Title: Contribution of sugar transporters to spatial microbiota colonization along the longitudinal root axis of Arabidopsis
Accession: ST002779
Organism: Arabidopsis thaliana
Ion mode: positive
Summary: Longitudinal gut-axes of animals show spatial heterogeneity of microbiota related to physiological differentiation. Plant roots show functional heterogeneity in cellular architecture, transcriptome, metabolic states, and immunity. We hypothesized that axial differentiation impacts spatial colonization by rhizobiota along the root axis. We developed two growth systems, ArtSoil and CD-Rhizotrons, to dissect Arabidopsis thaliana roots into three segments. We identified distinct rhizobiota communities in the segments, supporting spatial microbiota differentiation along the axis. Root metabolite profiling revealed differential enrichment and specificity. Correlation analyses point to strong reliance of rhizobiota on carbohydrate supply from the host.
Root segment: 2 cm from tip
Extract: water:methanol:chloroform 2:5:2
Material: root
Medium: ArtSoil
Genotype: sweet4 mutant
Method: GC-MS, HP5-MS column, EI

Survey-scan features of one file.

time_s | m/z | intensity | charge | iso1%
1359 | 361.1 | 1.3e3 | - | -
1360 | 219.0 | 1.7e3 | - | -
1360 | 158.0 | 1.3e3 | - | -
1360 | 190.0 | 1.5e3 | - | -
1360 | 134.0 | 5.5e3 | - | -
1361 | 220.1 | 1.2e3 | - | -
1362 | 163.9 | 1.3e3 | - | -
1364 | 165.9 | 1.4e3 | - | -
1365 | 169.0 | 1.3e3 | - | -
1365 | 243.0 | 1.2e3 | - | -
1365 | 361.1 | 2.1e3 | - | -
1366 | 155.0 | 1.5e3 | - | -
1366 | 158.0 | 1.4e3 | - | -
1371 | 156.0 | 2.4e3 | - | -
1372 | 505.1 | 2.9e3 | 1 | 45
1372 | 145.0 | 2.5e3 | - | -
1372 | 283.0 | 9.4e3 | - | -
1372 | 266.0 | 1.7e3 | - | -
1372 | 489.0 | 1.4e3 | 1 | 42
1372 | 417.0 | 1.3e3 | 1 | 45
1372 | 285.0 | 1.1e3 | - | -
1372 | 503.2 | 8.3e3 | 1 | 53
1372 | 369.1 | 6.5e3 | 1 | 39
1372 | 415.0 | 4.3e3 | 1 | 44
1372 | 205.0 | 3.1e3 | - | -
1372 | 339.0 | 2.3e3 | - | -
1372 | 403.0 | 2.2e3 | 1 | 33
1372 | 279.0 | 2.2e3 | - | -
1372 | 399.0 | 2.2e3 | 1 | 33
1372 | 371.1 | 2.0e3 | 1 | 25
1372 | 280.1 | 1.5e3 | - | -
1372 | 359.0 | 1.2e3 | 1 | 32
1373 | 401.0 | 3.7e3 | 1 | 39
1373 | 325.0 | 3.2e3 | - | -
1373 | 284.0 | 2.1e3 | - | -
1373 | 121.0 | 1.4e3 | - | -
1381 | 488.1 | 1.4e3 | - | -
1382 | 487.1 | 2.5e3 | - | -
1382 | 156.9 | 1.4e3 | - | -
1383 | 297.1 | 6.1e3 | 1 | 26
1392 | 297.1 | 2.3e3 | 1 | 31
1398 | 156.9 | 1.8e3 | - | -
1399 | 164.0 | 1.4e3 | - | -
1399 | 109.1 | 3.6e3 | - | -
1399 | 215.1 | 1.3e3 | - | -
1399 | 108.0 | 1.3e3 | - | -
1399 | 382.3 | 7.7e3 | 1 | 31
1399 | 95.0 | 5.5e3 | - | -
1399 | 342.2 | 3.0e3 | - | -
1399 | 130.0 | 3.0e3 | - | -
1399 | 93.0 | 2.7e3 | - | -
1399 | 160.1 | 2.3e3 | - | -
1399 | 123.1 | 2.3e3 | - | -
1399 | 173.0 | 1.9e3 | - | -
1399 | 158.0 | 1.8e3 | - | -
1399 | 122.0 | 1.2e3 | - | -
1399 | 165.9 | 1.1e3 | - | -
1399 | 343.3 | 9.2e3 | 1 | 28
1399 | 367.3 | 4.2e3 | 1 | 34
1399 | 107.0 | 3.9e3 | - | -
1399 | 159.0 | 3.5e3 | - | -
1399 | 161.0 | 3.4e3 | - | -
1399 | 261.2 | 2.4e3 | 1 | 23
1399 | 143.0 | 2.3e3 | - | -
1399 | 157.0 | 1.8e3 | - | -
1399 | 457.4 | 1.5e3 | 1 | 42
1399 | 98.0 | 1.2e3 | - | -
1399 | 121.0 | 4.7e3 | - | -
1399 | 145.1 | 4.4e3 | - | -
1399 | 472.4 | 3.5e3 | 1 | 44
1399 | 204.0 | 2.6e3 | - | -
1399 | 120.0 | 2.5e3 | - | -
1399 | 203.1 | 1.9e3 | - | -
1399 | 213.1 | 1.7e3 | - | -
1399 | 175.0 | 1.5e3 | - | -
1399 | 169.0 | 1.4e3 | - | -
1399 | 171.0 | 1.4e3 | - | -
1400 | 257.1 | 3.0e3 | - | -
1400 | 233.1 | 1.5e3 | - | -
1400 | 155.0 | 1.4e3 | - | -
1400 | 199.0 | 1.2e3 | - | -
1400 | 361.1 | 1.4e3 | - | -
1400 | 243.0 | 1.3e3 | - | -
1400 | 259.1 | 1.3e3 | - | -
1400 | 258.1 | 2.4e3 | - | -
1400 | 232.1 | 2.3e3 | - | -
1402 | 295.0 | 1.4e3 | - | -
1404 | 109.1 | 1.2e3 | - | -
1404 | 239.1 | 2.4e3 | - | -
1410 | 173.0 | 1.6e3 | - | -
1411 | 93.0 | 2.6e3 | - | -
1411 | 84.0 | 1.6e3 | - | -
1411 | 159.0 | 3.2e3 | - | -
1411 | 169.0 | 1.2e3 | - | -
1411 | 83.1 | 9.5e3 | - | -
1411 | 129.0 | 6.7e3 | - | -
1411 | 255.1 | 6.7e3 | 1 | 25
1411 | 81.0 | 4.8e3 | - | -
1411 | 145.0 | 3.2e3 | - | -
1411 | 107.0 | 3.1e3 | - | -
